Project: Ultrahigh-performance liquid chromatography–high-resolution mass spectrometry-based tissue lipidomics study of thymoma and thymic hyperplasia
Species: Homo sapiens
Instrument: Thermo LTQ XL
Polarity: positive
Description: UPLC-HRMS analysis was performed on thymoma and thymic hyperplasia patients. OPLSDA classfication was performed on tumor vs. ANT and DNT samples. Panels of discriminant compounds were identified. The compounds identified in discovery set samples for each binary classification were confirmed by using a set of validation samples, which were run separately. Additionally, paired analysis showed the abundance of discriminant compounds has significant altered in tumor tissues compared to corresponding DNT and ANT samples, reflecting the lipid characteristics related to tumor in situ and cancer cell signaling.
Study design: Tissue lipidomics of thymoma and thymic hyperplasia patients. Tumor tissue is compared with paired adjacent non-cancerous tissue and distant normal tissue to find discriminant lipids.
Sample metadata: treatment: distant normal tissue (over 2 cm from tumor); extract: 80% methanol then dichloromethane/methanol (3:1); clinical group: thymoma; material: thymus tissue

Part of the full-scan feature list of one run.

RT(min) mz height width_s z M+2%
11.37 631.467 1.4e4 17 - -
11.38 636.539 1.1e4 10 1 26
11.38 123.091 6.4e3 31 - -
11.38 112.075 6.4e3 4 - -
11.38 664.568 4.5e3 19 - -
11.38 738.611 3.5e3 9 - -
11.40 688.605 6.3e3 24 - -
11.42 794.823 4.3e3 48 - -
11.44 636.578 8.0e3 10 1 -
11.44 636.529 6.5e3 13 - -
11.45 103.122 4.4e4 221 - -
11.45 196.821 7.2e3 18 - -
11.45 692.615 6.0e3 15 - -
11.45 764.618 5.5e3 12 1 -
11.45 173.201 5.4e3 56 - -
11.45 824.648 5.3e3 18 - -
11.45 198.703 4.6e3 12 - -
11.45 704.555 4.1e3 22 1 -
11.45 246.242 3.9e3 14 - -
11.47 689.489 4.8e3 15 1 -
11.49 641.509 6.2e4 16 1 9
11.49 657.483 2.8e4 14 1 5
11.51 638.582 5.6e3 5 - -
11.54 660.574 3.7e3 18 - -
11.56 754.571 1.2e4 19 1 -
11.56 636.530 4.4e3 6 - -
11.58 638.559 3.2e4 11 - -
11.58 780.586 5.0e3 13 - -
11.58 198.708 5.0e3 17 - -
11.60 117.138 6.8e4 21 - -
11.61 728.555 1.2e4 38 1 -
11.67 198.703 4.4e3 10 - -
11.68 566.549 4.4e4 15 1 5
11.68 196.824 7.6e3 8 - -
11.68 784.579 5.9e3 19 1 -
11.70 946.766 4.4e3 26 - -
11.70 117.101 3.8e3 31 - -
11.72 611.606 1.0e4 15 1 -
11.72 762.653 3.8e3 7 - -
11.74 759.605 8.5e3 17 1 -
11.75 759.675 7.3e3 21 - -
11.75 760.667 4.8e3 10 - -
11.75 760.608 3.9e3 18 - -
11.77 196.826 7.8e3 6 - -
11.79 781.616 9.7e3 16 1 -
11.81 796.581 3.8e4 16 1 13
11.82 814.674 7.1e3 19 - -
11.84 196.818 7.6e3 8 - -
11.84 788.509 4.0e3 11 - -
11.86 788.558 8.7e3 16 1 -
11.86 198.705 5.4e3 12 - -
11.86 829.596 4.9e3 18 - -
11.86 197.156 4.8e3 22 - -
11.86 794.812 3.9e3 5 - -
11.86 759.584 3.9e3 17 - -
11.88 643.632 4.9e3 68 - -
11.89 839.631 4.2e3 15 - -
11.91 789.578 6.3e3 20 - -
11.93 788.691 6.8e3 16 1 -
11.93 198.708 4.3e3 7 - -
11.94 788.642 3.0e4 16 1 10
11.94 788.580 2.3e4 19 1 -
11.94 788.652 1.9e4 22 1 16
11.94 810.594 1.9e4 17 - -
11.94 759.617 7.4e3 8 - -
11.94 833.647 5.1e3 20 1 -
11.94 788.722 4.9e3 11 - -
11.94 811.699 4.8e3 25 - -
11.94 811.636 4.6e3 11 - -
11.94 811.710 3.5e3 9 - -
11.96 788.567 8.9e3 17 - -
11.96 788.672 7.2e3 19 1 -
11.96 198.706 6.2e3 9 - -
11.98 788.588 1.9e4 20 1 -
11.98 838.627 8.3e3 15 - -
11.98 251.143 3.9e3 11 - -
12.00 788.664 8.9e3 20 1 -
12.00 196.820 8.7e3 26 - -
12.00 598.574 8.7e3 79 - -
12.00 788.681 6.7e3 17 1 -
12.00 785.678 6.1e3 16 - -
12.00 125.985 6.0e3 37 - -
12.00 637.621 5.1e3 18 - -
12.00 785.624 4.8e3 19 1 -
12.00 794.806 3.6e3 16 - -
12.01 592.564 1.2e4 19 1 -
12.01 304.299 6.6e3 218 - -
12.01 789.668 3.9e3 16 - -
12.05 798.632 4.7e3 20 - -
12.07 196.816 7.6e3 4 - -
12.07 734.603 4.5e3 16 - -
12.07 786.596 4.4e3 17 - -
12.08 102.129 5.3e3 7 - -
12.08 785.687 5.1e3 17 - -
12.08 198.706 4.0e3 9 - -
12.10 787.658 4.8e4 19 - -
12.10 807.631 6.4e3 16 - -
12.12 578.585 2.0e4 19 1 8
12.14 117.138 6.6e4 29 - -
12.19 814.630 7.3e4 22 1 8
